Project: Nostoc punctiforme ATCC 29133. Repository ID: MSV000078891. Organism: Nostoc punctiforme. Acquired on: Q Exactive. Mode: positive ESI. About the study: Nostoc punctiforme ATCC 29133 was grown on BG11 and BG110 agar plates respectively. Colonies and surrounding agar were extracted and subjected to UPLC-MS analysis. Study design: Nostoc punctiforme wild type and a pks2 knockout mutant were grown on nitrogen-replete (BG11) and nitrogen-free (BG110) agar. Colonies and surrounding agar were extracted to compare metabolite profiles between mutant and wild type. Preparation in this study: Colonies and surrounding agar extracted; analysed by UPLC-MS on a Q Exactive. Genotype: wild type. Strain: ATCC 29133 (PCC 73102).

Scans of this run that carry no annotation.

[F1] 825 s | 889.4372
- 184.0735[0.205]
- 283.2636[0.033]
- 355.0797[0.092]
- 467.2053[1.000]
- 468.2082[0.216]

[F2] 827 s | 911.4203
- 92.0479[0.070]
- 184.0738[0.201]
- 355.0791[0.091]
- 467.2059[1.000]
- 468.2069[0.204]

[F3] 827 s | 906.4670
- 184.0735[0.592]
- 185.0765[0.030]
- 467.2058[1.000]
- 468.2095[0.254]
- 483.1802[0.173]

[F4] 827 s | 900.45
- 71.0864[0.174]
- 92.0484[0.109]
- 184.0737[0.318]
- 198.9905[0.228]
- 202.9629[0.293]
- 220.9728[0.473]
- 333.0975[0.484]
- 416.9098[0.677]
- 434.9210[1.000]
- 445.2258[0.351]
- 452.9301[0.066]
- 467.2061[0.233]
- 531.2559[0.070]
- 547.0497[0.071]

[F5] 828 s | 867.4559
- 184.0737[0.087]
- 202.9623[0.762]
- 220.9728[1.000]
- 221.9749[0.037]
- 235.1304[0.036]
- 315.0854[0.062]
- 333.0981[0.299]
- 334.1024[0.038]
- 445.2213[0.060]
- 531.2576[0.042]

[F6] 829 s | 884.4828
- 71.0863[0.034]
- 92.0414[0.122]
- 184.0737[0.218]
- 202.9623[0.757]
- 220.9730[1.000]
- 315.0886[0.145]
- 333.0981[0.542]
- 334.1007[0.033]
- 418.9451[0.110]
- 434.9201[0.039]
- 445.2224[0.218]
- 467.2045[0.052]
- 531.2593[0.129]

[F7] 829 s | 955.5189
- 86.0972[0.041]
- 92.0488[0.102]
- 180.0142[0.035]
- 184.0735[0.449]
- 195.0033[1.000]
- 339.2909[0.316]
- 385.0568[0.054]
- 441.2375[0.055]
- 467.2073[0.142]
- 533.2860[0.984]
- 534.2895[0.225]
- 877.7028[0.040]

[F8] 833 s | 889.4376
- 184.0737[0.177]
- 283.2641[0.031]
- 355.0803[0.110]
- 467.2054[1.000]
- 468.2084[0.194]

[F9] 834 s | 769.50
- 71.0864[0.038]
- 72.0817[0.044]
- 89.0604[0.114]
- 133.0860[0.096]
- 176.9916[0.033]
- 177.1124[0.038]
- 184.0737[0.123]
- 195.0032[1.000]
- 575.5015[0.095]
- 576.5067[0.034]
- 578.5219[0.033]
- 579.5292[0.075]
- 597.4857[0.050]

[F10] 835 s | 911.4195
- 184.0738[0.202]
- 355.0809[0.085]
- 467.2054[1.000]
- 468.2078[0.177]
- 575.2823[0.064]

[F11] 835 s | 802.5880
- 57.0708[0.031]
- 86.0974[0.039]
- 89.0603[0.191]
- 92.0413[0.127]
- 133.0860[0.205]
- 184.0735[0.627]
- 283.2633[1.000]
- 284.2669[0.117]
- 467.2044[0.254]
- 487.2331[0.031]
- 626.4523[0.033]

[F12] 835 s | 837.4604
- 72.0814[0.047]
- 92.0399[0.085]
- 184.0734[1.000]
- 301.3297[0.046]
- 339.2912[0.205]
- 429.3207[0.063]
- 453.1948[0.052]
- 467.2072[0.105]
- 500.9624[0.047]
- 640.5008[0.051]
- 651.5209[0.076]
- 652.5343[0.072]
- 666.5463[0.214]
- 837.4595[0.967]

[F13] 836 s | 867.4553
- 184.0737[0.104]
- 202.9623[0.732]
- 220.9727[1.000]
- 221.9750[0.031]
- 315.0870[0.066]
- 333.0980[0.286]
- 334.1007[0.035]
- 445.2232[0.065]
- 531.2562[0.065]

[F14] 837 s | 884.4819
- 92.0481[0.065]
- 184.0738[0.237]
- 202.9622[0.668]
- 220.9729[1.000]
- 315.0887[0.092]
- 333.0978[0.639]
- 334.1006[0.083]
- 418.9429[0.050]
- 445.2228[0.195]
- 467.2036[0.089]
- 531.2575[0.034]

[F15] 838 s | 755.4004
- 184.0737[0.176]
- 333.1673[1.000]
- 334.1706[0.150]

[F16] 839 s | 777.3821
- 89.0603[0.034]
- 184.0737[0.155]
- 355.0793[0.088]
- 467.2052[1.000]
- 468.2082[0.208]
- 587.5061[0.078]
- 588.5035[0.043]
- 589.5239[0.050]
- 604.5376[0.064]

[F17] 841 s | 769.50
- 57.0708[0.046]
- 71.0864[0.052]
- 72.0817[0.049]
- 85.1018[0.036]
- 89.0604[0.120]
- 92.0479[0.039]
- 133.0862[0.092]
- 176.9919[0.041]
- 184.0737[0.126]
- 195.0032[1.000]
- 575.5056[0.104]
- 576.5076[0.038]
- 579.5262[0.094]
- 597.4852[0.042]

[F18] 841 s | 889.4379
- 184.0735[0.195]
- 283.2621[0.051]
- 355.0794[0.097]
- 467.2054[1.000]
- 468.2087[0.180]

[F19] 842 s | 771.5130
- 72.0816[0.071]
- 89.0603[0.082]
- 121.0651[0.034]
- 133.0863[0.061]
- 184.0738[0.187]
- 195.0032[1.000]
- 196.0064[0.057]
- 202.9616[0.089]
- 220.9727[0.106]
- 333.0991[0.048]
- 333.1670[0.110]
- 576.5076[0.031]
- 577.5211[0.082]
- 599.4996[0.040]

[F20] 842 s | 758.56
- 89.0605[0.273]
- 133.0861[0.172]
- 184.0735[0.594]
- 195.0021[0.141]
- 283.2632[1.000]
- 284.2673[0.135]
- 333.1666[0.130]
- 334.1711[0.070]
- 335.1751[0.031]

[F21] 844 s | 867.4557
- 184.0732[0.102]
- 202.9622[0.733]
- 220.9727[1.000]
- 315.0881[0.050]
- 333.0979[0.308]
- 334.1010[0.039]
- 445.2236[0.072]

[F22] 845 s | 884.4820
- 86.0969[0.031]
- 184.0738[0.230]
- 202.9624[0.718]
- 220.9729[1.000]
- 315.0875[0.128]
- 333.0984[0.523]
- 418.9475[0.038]
- 445.2221[0.214]
- 453.1895[0.630]
- 454.1904[0.266]
- 455.1924[0.046]
- 467.2061[0.078]
- 531.2566[0.033]
- 575.2867[0.046]

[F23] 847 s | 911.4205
- 92.0407[0.040]
- 184.0734[0.353]
- 355.0811[0.075]
- 385.2932[0.036]
- 453.1895[0.031]
- 467.2051[1.000]
- 468.2085[0.263]

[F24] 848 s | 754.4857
- 184.0734[1.000]
- 185.0770[0.048]
- 202.9621[0.199]
- 220.9729[0.293]
- 224.1050[0.044]
- 238.0831[0.066]
- 333.0977[0.134]
- 333.1671[0.265]
- 445.2236[0.045]
- 467.2039[0.050]
- 564.5077[0.051]

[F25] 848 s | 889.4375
- 184.0737[0.186]
- 283.2643[0.049]
- 355.0804[0.113]
- 467.2054[1.000]
- 468.2083[0.180]

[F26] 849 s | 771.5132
- 72.0816[0.097]
- 89.0603[0.042]
- 184.0736[0.187]
- 195.0031[1.000]
- 196.0066[0.051]
- 202.9622[0.085]
- 220.9723[0.130]
- 333.0970[0.081]
- 445.2229[0.057]
- 577.5163[0.090]
- 599.5010[0.035]

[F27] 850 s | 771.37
- 72.0816[0.101]
- 89.0604[0.035]
- 184.0737[0.169]
- 195.0032[1.000]
- 196.0066[0.036]
- 202.9624[0.072]
- 220.9726[0.094]
- 333.0963[0.057]
- 576.5071[0.040]
- 577.5164[0.080]
- 599.5007[0.030]

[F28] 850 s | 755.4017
- 89.0604[0.042]
- 133.0865[0.040]
- 184.0737[1.000]
- 185.0771[0.058]
- 202.9626[0.168]
- 220.9728[0.199]
- 224.1042[0.039]
- 238.0842[0.050]
- 333.1000[0.073]
- 333.1675[0.146]

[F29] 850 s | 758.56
- 89.0603[0.233]
- 133.0859[0.167]
- 177.1123[0.032]
- 184.0736[0.539]
- 195.0039[0.105]
- 283.2631[1.000]
- 284.2671[0.156]
- 337.2366[0.082]
- 587.4666[0.035]

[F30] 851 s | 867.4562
- 184.0735[0.106]
- 202.9623[0.793]
- 220.9728[1.000]
- 221.9762[0.043]
- 235.1310[0.032]
- 315.0874[0.035]
- 333.0978[0.320]
- 334.1003[0.037]
- 445.2236[0.067]
- 531.2582[0.038]

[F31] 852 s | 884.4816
- 184.0734[0.261]
- 202.9624[0.629]
- 220.9729[1.000]
- 315.0872[0.073]
- 333.0979[0.555]
- 334.1010[0.036]
- 418.9430[0.089]
- 445.2220[0.236]
- 467.2066[0.125]
- 531.2548[0.038]

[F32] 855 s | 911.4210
- 92.0409[0.062]
- 184.0735[0.238]
- 355.0800[0.099]
- 467.2055[1.000]
- 468.2079[0.193]
- 575.2850[0.060]

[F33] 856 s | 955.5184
- 86.0971[0.036]
- 176.9922[0.062]
- 184.0735[0.529]
- 195.0032[1.000]
- 325.2728[0.039]
- 339.2887[0.214]
- 340.2913[0.031]
- 441.2372[0.117]
- 467.2063[0.182]
- 533.2858[0.927]
- 534.2901[0.204]
- 546.4924[0.031]

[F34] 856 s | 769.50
- 71.0864[0.039]
- 72.0817[0.068]
- 89.0604[0.107]
- 133.0862[0.082]
- 176.9923[0.031]
- 177.1126[0.033]
- 184.0737[0.100]
- 195.0033[1.000]
- 196.0066[0.032]
- 575.5048[0.085]
- 576.5043[0.034]
- 579.5266[0.093]
- 597.4853[0.035]

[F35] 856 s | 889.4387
- 184.0736[0.197]
- 283.2655[0.039]
- 355.0804[0.097]
- 467.2056[1.000]
- 468.2077[0.183]

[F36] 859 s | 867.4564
- 119.0860[0.035]
- 184.0734[0.089]
- 202.9623[0.755]
- 203.9653[0.031]
- 220.9729[1.000]
- 221.9756[0.036]
- 315.0871[0.043]
- 333.0978[0.303]
- 334.1017[0.037]
- 445.2225[0.080]
- 453.1682[0.047]
- 531.2602[0.064]

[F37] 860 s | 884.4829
- 92.0410[0.068]
- 119.0859[0.206]
- 184.0732[0.225]
- 202.9623[0.610]
- 220.9728[1.000]
- 315.0875[0.114]
- 333.0981[0.468]
- 334.1003[0.040]
- 418.9425[0.069]
- 437.1929[0.124]
- 445.2232[0.217]
- 467.2068[0.076]

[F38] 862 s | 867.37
- 119.0860[0.132]
- 184.0736[0.109]
- 202.9623[0.734]
- 203.9651[0.033]
- 220.9728[1.000]
- 221.9756[0.035]
- 315.0877[0.049]
- 333.0979[0.311]
- 334.1019[0.035]
- 437.1941[0.055]
- 445.2227[0.070]
- 453.1677[0.615]
- 454.1711[0.149]

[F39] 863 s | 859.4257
- 119.0859[0.271]
- 135.0803[0.081]
- 184.0736[0.334]
- 284.2949[0.091]
- 302.3053[0.054]
- 341.2655[0.037]
- 415.2126[0.042]
- 437.1938[1.000]
- 438.1965[0.241]
- 742.7432[0.051]
- 743.7426[0.054]

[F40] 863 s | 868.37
- 119.0860[0.067]
- 184.0736[0.070]
- 202.9622[0.786]
- 220.9727[1.000]
- 221.9755[0.071]
- 222.9694[0.035]
- 235.1299[0.035]
- 315.0877[0.050]
- 333.0980[0.273]
- 334.1001[0.045]
- 437.1924[0.044]
- 445.2212[0.052]
- 453.1669[0.143]
- 454.1700[0.053]

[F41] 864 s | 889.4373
- 119.0860[0.091]
- 184.0735[0.209]
- 355.0793[0.109]
- 437.1937[0.046]
- 467.2054[1.000]
- 468.2088[0.175]

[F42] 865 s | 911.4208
- 184.0736[0.180]
- 355.0804[0.076]
- 437.1952[0.065]
- 467.2054[1.000]
- 468.2079[0.214]

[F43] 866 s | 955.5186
- 176.9923[0.051]
- 184.0735[0.517]
- 195.0034[1.000]
- 327.2896[0.041]
- 339.2896[0.269]
- 340.2921[0.032]
- 441.2370[0.096]
- 467.2059[0.114]
- 533.2863[0.830]
- 534.2865[0.185]

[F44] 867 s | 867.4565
- 184.0735[0.086]
- 202.9623[0.760]
- 203.9649[0.031]
- 220.9728[1.000]
- 221.9761[0.038]
- 315.0869[0.083]
- 333.0979[0.287]
- 334.1008[0.032]
- 445.2220[0.055]
- 531.2579[0.065]

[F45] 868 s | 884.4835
- 119.0863[0.039]
- 184.0735[0.189]
- 202.9623[0.746]
- 220.9728[1.000]
- 315.0876[0.103]
- 333.0979[0.477]
- 334.1009[0.066]
- 418.9462[0.069]
- 445.2226[0.162]
- 467.2061[0.061]

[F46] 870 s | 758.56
- 89.0603[0.252]
- 92.0481[0.054]
- 133.0860[0.155]
- 184.0735[0.790]
- 195.0037[0.165]
- 283.2634[1.000]
- 284.2664[0.126]
- 323.1461[0.091]
- 337.2365[0.075]
- 587.4678[0.040]

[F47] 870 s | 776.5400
- 81.0706[0.221]
- 83.0862[0.195]
- 89.0605[0.274]
- 95.0863[0.319]
- 97.1018[0.194]
- 109.1016[0.171]
- 133.0862[0.153]
- 184.0735[1.000]
- 265.2522[0.190]
- 587.5057[0.538]
- 588.5051[0.247]
- 603.5356[0.587]
- 604.5397[0.477]
- 606.5528[0.348]

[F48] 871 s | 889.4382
- 184.0737[0.222]
- 283.2634[0.032]
- 355.0801[0.129]
- 467.2055[1.000]
- 468.2089[0.197]

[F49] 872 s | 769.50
- 57.0708[0.034]
- 71.0864[0.034]
- 72.0817[0.068]
- 89.0604[0.107]
- 133.0862[0.096]
- 177.1125[0.031]
- 184.0736[0.117]
- 195.0032[1.000]
- 575.5041[0.092]
- 576.5049[0.033]
- 579.5264[0.105]
- 597.4849[0.053]

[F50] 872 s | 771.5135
- 72.0816[0.105]
- 184.0735[0.165]
- 195.0032[1.000]
- 576.5057[0.030]
- 577.5176[0.081]

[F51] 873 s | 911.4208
- 92.0482[0.034]
- 184.0735[0.245]
- 355.0799[0.085]
- 467.2054[1.000]
- 468.2086[0.200]

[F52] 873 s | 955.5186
- 176.9923[0.121]
- 184.0736[0.476]
- 195.0031[1.000]
- 339.2894[0.232]
- 441.2362[0.043]
- 467.2053[0.121]
- 515.2715[0.033]
- 531.2589[0.032]
- 533.2859[0.895]
- 534.2889[0.132]

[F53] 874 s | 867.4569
- 184.0734[0.100]
- 202.9623[0.716]
- 220.9728[1.000]
- 221.9758[0.037]
- 235.1308[0.032]
- 315.0872[0.062]
- 333.0977[0.283]
- 334.1029[0.035]
- 445.2229[0.068]

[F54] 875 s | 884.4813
- 92.0405[0.044]
- 184.0736[0.293]
- 202.9624[0.745]
- 220.9727[1.000]
- 315.0876[0.097]
- 333.0980[0.559]
- 416.9086[0.031]
- 418.9456[0.086]
- 445.2249[0.191]
- 467.2065[0.077]
- 588.5107[0.104]

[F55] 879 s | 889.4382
- 184.0737[0.207]
- 355.0798[0.103]
- 467.2054[1.000]
- 468.2087[0.203]

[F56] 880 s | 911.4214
- 184.0735[0.136]
- 355.0795[0.075]
- 467.2054[1.000]
- 468.2086[0.179]

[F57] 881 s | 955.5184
- 86.0971[0.031]
- 176.9924[0.124]
- 184.0734[0.524]
- 195.0032[1.000]
- 339.2894[0.303]
- 441.2364[0.055]
- 467.2074[0.207]
- 468.2128[0.053]
- 515.2714[0.032]
- 533.2859[0.892]
- 533.3652[0.052]
- 534.2918[0.198]
- 850.3353[0.038]

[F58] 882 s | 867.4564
- 184.0736[0.061]
- 202.9623[0.768]
- 220.9728[1.000]
- 221.9758[0.039]
- 235.1304[0.037]
- 315.0875[0.061]
- 333.0978[0.293]
- 445.2224[0.051]

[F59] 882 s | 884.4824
- 184.0736[0.152]
- 202.9623[0.735]
- 220.9728[1.000]
- 221.9757[0.035]
- 315.0863[0.090]
- 333.0981[0.566]
- 334.1013[0.063]
- 418.9427[0.042]
- 445.2229[0.248]
- 446.2266[0.037]
- 467.2044[0.059]
- 588.5076[0.032]

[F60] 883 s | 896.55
- 180.9801[0.160]
- 184.0733[0.123]
- 198.9908[1.000]
- 199.9931[0.038]
- 311.1154[0.273]
- 423.2408[0.223]
- 424.2470[0.050]
- 440.2686[0.076]
- 467.2055[0.092]
- 468.2082[0.032]
- 473.3430[0.039]
